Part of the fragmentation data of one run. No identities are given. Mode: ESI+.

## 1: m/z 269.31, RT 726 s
peak_mz:
108.9737, 135.1358, 167.9883, 191.1685, 199.1106, 201.1792, 205.0412, 223.1199, 233.1696, 237.1221, 240.1238, 241.2538, 251.0322, 252.1680
Intensity:
1050, 720, 1168, 1030, 911, 965, 1413, 804, 1948, 6284, 1426, 3715, 9999, 1609

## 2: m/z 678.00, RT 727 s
peak_mz:
328.2481, 349.2343, 351.1687, 362.9851, 513.2118, 549.5227, 616.6519, 633.4019, 634.4753, 645.5986, 646.4706, 659.4268, 660.2800, 662.6750
Intensity:
2195, 1542, 2494, 2551, 1623, 1738, 1404, 1565, 2619, 2673, 3022, 9999, 7826, 4489

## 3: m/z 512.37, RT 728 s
peak_mz:
275.3375, 360.2466, 380.3939, 398.3385, 414.2026, 422.3167, 448.0678, 466.2855, 468.4307, 476.4782, 480.4189, 494.3604, 495.4532, 503.1763
Intensity:
1040, 927, 8373, 914, 1284, 940, 1488, 1595, 1778, 1383, 2473, 9999, 2110, 1953

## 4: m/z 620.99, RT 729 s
peak_mz:
307.1995, 351.2745, 439.2371, 441.9023, 490.2150, 497.1378, 503.4017, 505.5545, 533.4397, 557.0686, 577.0834, 588.6918, 602.3068, 603.3660
Intensity:
4726, 3510, 2568, 3720, 4191, 3481, 5825, 1921, 2063, 2113, 8290, 3125, 8691, 9999

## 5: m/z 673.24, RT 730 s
peak_mz:
305.3051, 368.1422, 499.3349, 503.2937, 508.0339, 510.3558, 511.2612, 552.7296, 558.3938, 628.3424, 637.3569, 654.4456, 655.3895, 656.5056
Intensity:
4628, 4755, 4770, 6323, 9066, 7026, 5078, 5419, 7118, 7538, 9032, 7450, 6943, 9999

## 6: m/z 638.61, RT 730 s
peak_mz:
367.1896, 368.3270, 399.0364, 499.6113, 503.1261, 525.1715, 558.6205, 588.4482, 594.1759, 594.8310, 603.5956, 606.7338, 620.3756, 621.3005
Intensity:
7533, 7485, 2308, 2292, 5180, 3784, 3086, 2339, 2217, 3066, 2966, 2201, 9999, 3271

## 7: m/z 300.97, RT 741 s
peak_mz:
173.1153, 176.1031, 225.9105, 231.0869, 241.1524, 244.9007, 255.3110, 269.1320, 273.2278, 282.2935, 283.2686, 285.7603, 291.8608, 293.6904
Intensity:
774, 2276, 1754, 987, 890, 783, 798, 664, 782, 9999, 5839, 803, 2363, 688

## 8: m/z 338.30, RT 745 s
peak_mz:
114.0467, 116.0405, 153.9851, 167.1537, 170.0323, 172.0134, 198.0838, 205.1717, 210.1182, 223.1818, 240.1247, 292.2055, 306.2256, 320.1672
Intensity:
585, 6318, 417, 1883, 920, 431, 1756, 278, 2070, 1411, 804, 5805, 537, 9999

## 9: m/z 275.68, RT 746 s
peak_mz:
105.0368, 133.0325, 145.1024, 147.0574, 159.1729, 161.0289, 169.1893, 173.1250, 201.1666, 219.1871, 229.1948, 239.1381, 257.1830, 258.2968
Intensity:
1131, 1218, 1063, 2612, 2199, 969, 1092, 1567, 867, 884, 1014, 3484, 9999, 3737

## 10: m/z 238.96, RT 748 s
peak_mz:
108.8843, 157.1207, 169.1063, 179.2007, 180.9467, 183.1069, 192.9360, 197.1224, 203.1496, 206.9949, 211.0550, 221.2470, 223.0275, 224.1235
Intensity:
3830, 5380, 6943, 2186, 2346, 6410, 5986, 5947, 2020, 1998, 9999, 5610, 5761, 4406

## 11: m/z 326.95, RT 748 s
peak_mz:
116.0389, 153.0453, 175.0699, 250.8738, 271.1611, 273.2524, 285.1466, 291.2581, 294.3191, 295.1993, 298.1633, 308.1279, 309.1970, 317.8741
Intensity:
9999, 1213, 1280, 7070, 1211, 1238, 1171, 7895, 3086, 6362, 1091, 2649, 8754, 2372

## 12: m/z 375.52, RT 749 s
peak_mz:
205.1888, 269.0145, 287.3235, 304.1509, 358.3429, 366.1511
Intensity:
368, 280, 676, 1598, 9999, 202

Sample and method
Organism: Okeania plumata
MS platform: LTQ Advantage Max spectrometer
Material: cyanobacteria
Method: LTQ Advantage Max
Project: Cyanobacteria, Okeania plumata
